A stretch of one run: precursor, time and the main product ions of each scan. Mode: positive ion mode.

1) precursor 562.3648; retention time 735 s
m/z = 127.0933,136.0128,197.0503,287.2523,364.2824,376.2379,442.0642,444.2386,512.2797,517.8578,520.9058,559.4159,560.4291,562.3693
Abundance = 101,128,79,148,103,145,86,78,81,87,79,132,87,999

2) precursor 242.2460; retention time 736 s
m/z = 95.0889,111.1184,131.0524,140.1145,142.0742,172.1052,184.8874,202.8928,203.1372,221.1483,227.1912,240.1936,242.2467
Abundance = 69,134,60,92,85,85,114,85,114,74,67,291,999

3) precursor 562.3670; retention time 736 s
m/z = 243.9430,257.2659,264.9611,289.2493,315.0085,334.7137,434.3653,450.2447,524.0447,559.3795,559.4182,560.3837,560.4241,562.3687
Abundance = 106,108,118,122,108,141,131,122,143,191,216,158,139,999

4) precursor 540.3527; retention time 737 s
m/z = 173.0909,184.8874,200.9499,283.2724,385.2237,397.3724,404.9277,426.3187,448.9744,494.3005,537.8718,538.3971,538.5264,540.3525
Abundance = 166,133,142,130,147,125,123,164,140,147,265,121,140,999

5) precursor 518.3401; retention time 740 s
m/z = 158.9591,186.9470,215.0321,219.9926,243.9398,299.1483,405.2584,405.8475,431.0532,453.0191,477.3386,515.3751,516.3732,518.3412
Abundance = 195,163,215,166,169,186,198,160,172,172,274,207,242,999

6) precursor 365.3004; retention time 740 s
m/z = 135.0027,158.9617,161.1295,163.1467,164.9335,184.0741,187.1402,259.2388,265.2689,266.2714,303.1477,309.2105,357.3040,365.3024
Abundance = 140,85,107,129,107,149,118,101,88,79,109,107,105,999

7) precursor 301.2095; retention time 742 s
m/z = 138.1355,151.1558,163.1416,165.1649,181.1610,202.8729,211.1421,231.1711,240.2327,241.2469,258.2516,259.2452,276.2678,301.2098
Abundance = 54,64,66,74,76,72,51,67,58,73,225,130,55,999

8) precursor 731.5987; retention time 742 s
m/z = 184.0736,190.0099,308.2955,447.1249,503.3145,513.3340,589.5519,590.5586,591.5421,591.5797,661.2971,728.5215,729.5756,731.6023
Abundance = 999,59,62,62,71,66,176,100,70,59,77,75,76,359

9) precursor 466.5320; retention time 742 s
m/z = 96.0792,127.0686,228.1550,242.2856,243.9460,313.2098,365.2363,401.2857,408.9647,410.2980,413.3347,451.2924,464.3267,466.5357
Abundance = 90,70,102,69,65,82,65,75,85,67,72,63,70,999

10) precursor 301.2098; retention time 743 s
m/z = 140.1149,157.1229,159.0798,197.1371,213.8637,217.9548,240.2458,257.2450,258.2499,259.2519,275.2553,276.2650,277.2640,301.2112
Abundance = 101,74,83,69,71,83,75,121,223,61,75,77,75,999

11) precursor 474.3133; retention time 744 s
m/z = 135.0006,138.0118,149.0565,151.1119,173.0780,183.1166,198.9689,270.9819,301.2211,382.1678,418.9790,471.3310,471.3699,474.3154
Abundance = 103,128,105,110,134,124,108,105,110,136,147,153,110,999

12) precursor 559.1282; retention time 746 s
m/z = 171.0963,173.0779,216.9217,224.0524,235.9617,256.2687,273.2569,324.9479,336.9292,425.8218,428.0795,554.1378,556.5673,559.1273
Abundance = 90,174,86,78,96,194,80,78,88,88,81,81,98,999

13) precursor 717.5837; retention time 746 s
m/z = 98.9824,124.9986,132.9847,169.9242,184.0733,185.0716,222.1499,226.9513,265.2561,577.5546,578.5533,655.5066,715.5395,717.5840
Abundance = 76,142,93,79,999,142,80,98,95,119,88,86,79,223

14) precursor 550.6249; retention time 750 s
m/z = 135.0004,162.0555,180.1125,226.9543,264.2748,298.3504,338.8994,477.3251,478.4519,503.0692,547.3868,548.3652,548.6045,550.6264
Abundance = 103,88,101,92,112,109,129,86,114,88,94,88,99,999

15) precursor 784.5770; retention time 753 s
m/z = 136.1150,184.0731,185.0755,191.9985,192.9428,253.1767,264.2698,288.9480,365.1260,378.8557,425.9899,708.8173,782.5807,784.5715
Abundance = 141,999,163,145,122,118,257,155,118,120,120,139,168,283

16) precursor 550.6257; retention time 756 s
m/z = 132.9847,173.0779,233.1636,238.1834,270.9785,280.8994,301.3038,370.2898,381.2888,438.2065,517.4008,533.4906,534.5173,550.6268
Abundance = 71,73,83,81,94,101,63,61,115,71,67,78,77,999

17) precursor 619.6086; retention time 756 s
m/z = 310.3122,311.9494,331.9591,351.9664,413.9774,415.9685,432.2775,455.9851,475.9882,477.9927,540.0053,558.0179,558.1648,616.1927
Abundance = 976,513,650,305,610,312,271,412,999,637,721,325,268,315

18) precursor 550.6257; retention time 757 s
m/z = 159.1450,216.0622,238.9611,298.3058,298.3329,299.3448,342.8717,398.7942,411.4037,480.3477,504.7671,534.3948,548.6212,550.6287
Abundance = 75,75,89,63,66,82,59,65,82,67,75,100,79,999

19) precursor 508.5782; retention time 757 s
m/z = 128.9534,135.0028,189.1277,192.1062,222.1380,259.1781,268.2987,406.4094,420.8752,425.2881,443.2704,453.2736,488.7677,508.5799
Abundance = 88,103,99,106,103,123,99,93,136,97,93,149,93,999

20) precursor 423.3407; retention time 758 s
m/z = 105.0667,107.9669,116.9842,134.9982,184.0711,186.9771,204.9534,218.8636,266.7785,327.2120,390.2400,406.7745,421.2974,423.3433
Abundance = 97,97,100,107,76,102,92,87,105,98,90,103,98,999

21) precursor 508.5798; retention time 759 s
m/z = 135.0027,150.1201,236.9960,241.1286,242.2765,256.2985,270.3136,289.0834,294.9328,349.0793,418.7585,423.3405,449.3075,508.5798
Abundance = 72,73,103,102,80,86,103,108,83,95,136,94,86,999

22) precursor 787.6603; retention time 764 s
m/z = 98.9881,184.0724,319.8128,378.9022,383.1483,429.3071,553.4611,605.5335,626.5795,651.8222,784.5925,785.5897,785.6521,787.6588
Abundance = 125,999,91,98,90,93,99,93,94,91,122,125,127,135

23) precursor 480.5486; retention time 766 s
m/z = 184.9035,190.9189,210.0243,216.9249,242.8963,273.9445,287.9560,289.1610,301.8668,351.1347,355.2189,441.8129,478.3346,480.5491
Abundance = 73,111,95,146,100,95,84,93,133,104,131,111,104,999

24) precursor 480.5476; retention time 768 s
m/z = 163.1517,173.0777,226.9466,228.2663,242.2765,243.2874,270.3234,277.0299,339.2108,357.2249,409.2542,416.2048,477.3437,480.5496
Abundance = 117,136,117,132,117,142,119,174,117,100,119,145,113,999

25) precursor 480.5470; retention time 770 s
m/z = 135.0003,200.2001,216.9244,241.2212,242.2826,296.1438,302.8462,367.8500,463.5035,477.3609,477.8510,478.3307,478.3757,480.5496
Abundance = 76,74,103,83,79,82,74,76,64,103,82,103,79,999

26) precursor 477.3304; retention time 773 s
m/z = 107.0466,121.0179,135.0004,163.1087,202.9639,216.9283,254.2802,271.8705,332.9504,364.8642,457.3804,460.0829,475.3213,477.3314
Abundance = 412,377,447,447,377,370,377,440,482,405,370,391,999,831

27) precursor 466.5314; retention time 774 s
m/z = 182.8983,184.0723,200.9521,236.9225,242.2858,255.0739,270.9750,316.3025,423.2873,423.3159,424.3443,438.7979,464.7300,466.5321
Abundance = 54,53,76,55,68,52,52,59,62,57,64,57,61,999

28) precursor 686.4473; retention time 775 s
m/z = 117.0896,150.1347,164.0019,262.1114,262.9305,301.9568,413.1207,425.3739,522.1600,579.1354,606.0023,684.4761,684.6428,686.4440
Abundance = 192,235,168,162,168,189,199,174,177,177,168,333,168,999

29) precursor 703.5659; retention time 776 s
m/z = 125.0954,139.1126,184.0718,185.0740,218.1074,226.9532,306.9608,307.2852,339.2878,561.5192,562.5268,563.5392,564.5297,703.5681
Abundance = 138,111,999,124,122,225,114,136,107,693,159,384,145,353

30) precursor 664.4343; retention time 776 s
m/z = 150.1286,265.2846,309.9957,311.2878,312.9672,351.2628,460.7249,510.8100,522.5083,539.6057,618.2070,644.9491,661.4882,661.6542
Abundance = 582,999,620,518,638,573,564,666,786,545,545,629,564,620

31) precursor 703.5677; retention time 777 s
m/z = 124.9969,129.9900,135.0022,149.1434,184.0749,185.0764,232.9023,364.8991,430.9137,489.1481,561.5327,562.5356,563.5389,701.5073
Abundance = 57,110,66,66,999,155,59,97,70,59,160,79,148,59

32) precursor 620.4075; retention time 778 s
m/z = 109.1003,225.1319,239.2348,264.2701,331.9637,455.9951,475.9955,477.9944,494.3909,540.0089,541.0040,558.0171,617.4615,618.4561
Abundance = 344,354,444,481,391,560,391,518,359,999,470,460,412,470

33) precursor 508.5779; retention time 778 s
m/z = 107.9682,109.1065,150.9816,222.0844,256.2675,284.3356,308.0677,338.8707,339.1822,370.9265,381.3090,474.8169,505.3055,506.5598
Abundance = 788,999,759,928,900,802,718,971,816,746,900,774,718,774

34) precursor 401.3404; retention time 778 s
m/z = 109.0982,130.0694,149.0923,159.1193,162.1057,163.1437,184.0788,189.1315,229.1662,265.1978,275.2378,366.3488,388.0031,401.3459
Abundance = 108,108,110,112,118,125,139,108,208,113,110,117,130,999

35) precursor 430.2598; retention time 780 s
m/z = 128.9488,135.0073,136.1103,158.9646,226.9499,277.1723,349.3061,358.3082,359.3097,394.2758,395.2742,405.2863,428.2990,430.2606
Abundance = 121,102,87,374,346,93,117,999,180,182,95,97,182,435

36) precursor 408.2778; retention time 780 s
m/z = 95.0856,123.1154,135.0033,184.0712,254.2544,264.2701,280.2672,301.2877,319.2990,320.3027,336.3244,337.3298,372.3092,408.2831
Abundance = 113,132,89,230,119,300,96,239,551,139,999,125,104,102

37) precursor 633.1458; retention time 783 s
m/z = 150.1273,262.1790,301.0758,317.2021,362.9349,413.2824,473.3069,555.3560,565.3860,598.3976,598.8948,630.3848,631.4237,633.1524
Abundance = 153,141,143,139,167,136,155,134,134,244,151,134,167,999

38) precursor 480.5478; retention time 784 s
m/z = 107.9647,145.1004,183.2160,242.2809,243.2936,298.2539,311.2997,364.8636,402.2470,439.2896,477.3314,478.2252,478.3386,480.5500
Abundance = 59,47,56,58,44,51,46,44,45,43,98,54,343,999

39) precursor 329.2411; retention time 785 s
m/z = 205.0558,214.0090,272.2247,285.2791,286.3086,287.2961,298.1372,327.2285,327.3450,327.4026,329.2431
Abundance = 57,44,67,63,92,124,71,285,101,113,999

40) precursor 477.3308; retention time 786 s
m/z = 123.0912,148.1175,150.0567,163.1086,171.0103,179.1416,286.1877,354.9079,384.2711,423.2791,437.3235,474.3078,475.3288,477.3322
Abundance = 112,95,115,117,99,97,95,105,110,97,121,95,192,999

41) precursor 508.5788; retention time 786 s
m/z = 142.0268,231.0925,256.2625,270.2809,270.3202,282.2785,354.2933,373.1982,465.3383,469.3580,480.1249,506.4584,506.5659,508.5807
Abundance = 46,43,48,43,49,51,43,48,48,43,47,43,43,999

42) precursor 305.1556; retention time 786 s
m/z = 145.1005,161.1244,163.1086,289.9740,291.1003,303.1477,303.1720,305.1557
Abundance = 96,61,52,86,61,79,50,999

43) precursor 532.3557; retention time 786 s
m/z = 144.0738,149.0587,259.9217,270.9749,329.2360,330.2463,465.2273,489.2909,493.3365,512.2613,521.3618,529.3058,530.8317,532.3568
Abundance = 24,26,29,24,25,23,54,23,29,24,28,25,30,999

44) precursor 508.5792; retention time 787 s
m/z = 205.0415,243.9459,252.8759,281.2928,294.2427,315.0011,355.1740,375.3387,443.0311,452.1255,465.3449,504.0513,506.3777,508.5798
Abundance = 51,52,39,44,47,41,40,42,43,43,59,54,42,999

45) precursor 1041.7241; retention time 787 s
m/z = 244.9603,270.9978,379.9333,420.8992,430.9292,508.5833,733.0767,770.8560,776.2252,940.2561,972.8104,974.8102,975.2888,1041.7321
Abundance = 135,122,131,120,142,129,140,135,126,147,126,144,133,999

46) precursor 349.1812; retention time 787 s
m/z = 126.0498,148.1102,181.1020,184.0725,222.2208,264.2713,279.0941,293.2773,301.8322,325.1090,326.9129,332.1949,349.1819
Abundance = 121,113,121,133,77,77,99,75,101,60,52,75,999

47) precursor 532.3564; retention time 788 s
m/z = 163.9151,190.0838,244.9820,252.8757,307.9485,328.9310,329.2473,337.2340,376.2953,435.3276,465.2163,465.7556,484.1273,532.3578
Abundance = 46,41,46,46,41,42,47,42,43,44,41,54,47,999

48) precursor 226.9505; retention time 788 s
m/z = 90.9752,97.0786,114.0875,128.1454,149.1267,163.9661,168.0793,177.9580,183.0947,184.2059,184.9873,212.1437,213.1188,225.1393
Abundance = 733,688,600,777,644,555,999,688,466,921,522,677,455,611

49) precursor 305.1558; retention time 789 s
m/z = 178.8779,184.8873,214.8600,240.0667,288.1569,305.1560
Abundance = 61,62,145,70,88,999

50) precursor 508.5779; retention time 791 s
m/z = 239.9587,252.9076,271.3188,284.3050,285.1009,286.0661,336.9091,354.8366,381.3429,466.3274,483.3748,497.5535,504.3241,508.5813
Abundance = 49,46,43,58,48,45,43,42,56,44,45,51,43,999

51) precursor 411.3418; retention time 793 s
m/z = 135.0096,184.8954,216.9173,220.2080,226.9469,272.2443,272.9836,343.9077,351.1572,387.2025,389.3123,409.2947,409.3793,411.3445
Abundance = 115,63,170,82,74,84,115,127,57,63,51,50,57,999

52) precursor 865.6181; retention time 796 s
m/z = 150.1298,265.9662,360.3169,393.2935,394.2950,479.3517,493.3096,495.3032,496.3063,523.6055,605.2380,863.6652,863.6968,865.6199
Abundance = 114,135,173,452,121,119,119,341,185,123,117,133,146,999

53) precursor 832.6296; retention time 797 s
m/z = 104.1086,184.0720,184.1061,248.0257,360.3204,365.1354,466.5338,494.5608,495.2988,496.3035,497.3135,630.7314,652.5915,723.4956
Abundance = 25,148,21,22,28,20,22,84,999,300,42,24,24,21

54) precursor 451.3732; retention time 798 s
m/z = 150.1275,182.9738,226.9424,282.2753,283.2793,312.3599,338.9289,385.8844,407.2966,413.2655,417.2940,435.3283,449.3419,451.3754
Abundance = 129,58,51,101,52,86,61,45,45,113,46,52,72,999

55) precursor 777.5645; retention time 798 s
m/z = 146.9814,216.9188,232.9134,350.9637,428.8952,436.3172,443.2830,575.4962,650.8679,700.4814,773.6152,774.6152,775.5216,777.5638
Abundance = 104,69,75,85,64,73,71,122,72,67,83,77,78,999

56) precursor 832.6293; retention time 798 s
m/z = 125.0065,146.9814,158.9618,184.0746,226.9529,331.2493,360.3188,494.5619,495.2997,496.3020,497.3102,652.6019,776.5922,829.6882
Abundance = 259,198,305,662,211,141,157,296,999,194,168,209,161,144

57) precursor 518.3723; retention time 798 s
m/z = 336.7816,341.0610,361.1895,362.1952,417.2435,451.3739,452.3750,473.3177,474.3072,475.3139,477.3333,479.3476,495.3324,499.1667
Abundance = 411,350,655,400,611,971,450,999,511,721,877,511,450,350

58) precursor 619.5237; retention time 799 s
m/z = 135.0053,150.1277,151.1270,248.9832,292.9222,321.2387,323.2588,331.9618,393.9690,477.9903,540.0042,558.0120,617.4929,619.5258
Abundance = 100,411,90,102,77,84,88,160,72,87,174,127,86,999

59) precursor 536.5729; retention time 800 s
m/z = 95.0850,135.0014,135.1046,159.0823,270.9775,282.2787,284.2948,285.3011,493.3545,495.2957,496.3018,496.3442,534.9720,536.5771
Abundance = 73,119,63,74,92,102,251,111,78,154,85,70,64,999

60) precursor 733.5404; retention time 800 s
m/z = 97.0984,146.9863,184.0753,218.9845,244.9754,363.2538,391.2277,394.8814,590.5554,591.5761,598.7934,663.4493,731.5894,733.5394
Abundance = 82,68,101,69,65,68,73,64,92,142,68,66,82,999

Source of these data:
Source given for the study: mixed oral bacterial isolates
MS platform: maXis
This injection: material: biofilm extract
Project: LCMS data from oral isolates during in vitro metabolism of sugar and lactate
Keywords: oral bacteria
